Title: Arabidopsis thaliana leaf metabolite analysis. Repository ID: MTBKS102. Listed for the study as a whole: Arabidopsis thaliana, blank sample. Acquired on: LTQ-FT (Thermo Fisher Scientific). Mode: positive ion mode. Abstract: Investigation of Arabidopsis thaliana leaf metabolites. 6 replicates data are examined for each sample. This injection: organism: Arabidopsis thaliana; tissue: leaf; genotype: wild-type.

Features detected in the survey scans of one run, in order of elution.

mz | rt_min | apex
953.424 | 22.91 | 1.5e4
1118.669 | 22.91 | 8.9e3
309.993 | 22.91 | 5.8e3
1139.653 | 22.93 | 1.8e4
810.448 | 22.94 | 1.1e4
1146.753 | 22.97 | 1.8e4
811.919 | 22.99 | 1.7e4
378.028 | 23.03 | 7.0e3
1140.654 | 23.08 | 1.3e4
311.995 | 23.11 | 2.0e4
810.387 | 23.16 | 8.0e3
1118.672 | 23.17 | 5.7e3
311.995 | 23.19 | 2.3e4
1125.631 | 23.20 | 7.1e3
376.042 | 23.22 | 1.4e4
271.188 | 23.23 | 1.5e4
1343.350 | 23.28 | 2.1e4
309.993 | 23.28 | 6.9e3
391.093 | 23.31 | 2.7e4
471.050 | 23.31 | 2.2e4
1057.343 | 23.32 | 2.9e4
449.068 | 23.32 | 2.8e4
544.014 | 23.32 | 2.3e4
914.155 | 23.32 | 1.6e4
1034.447 | 23.34 | 3.9e4
839.154 | 23.35 | 3.4e4
968.075 | 23.35 | 2.5e4
207.059 | 23.35 | 2.5e4
1417.189 | 23.35 | 1.6e4
466.101 | 23.35 | 1.6e4
488.076 | 23.37 | 1.8e4
369.105 | 23.37 | 1.1e4
467.098 | 23.40 | 1.9e4
369.115 | 23.41 | 2.5e4
1101.643 | 23.41 | 1.2e4
1034.948 | 23.44 | 3.3e4
810.805 | 23.50 | 9.2e3
311.995 | 23.57 | 2.8e4
236.184 | 23.64 | 2.5e4
1140.650 | 23.69 | 8.3e3
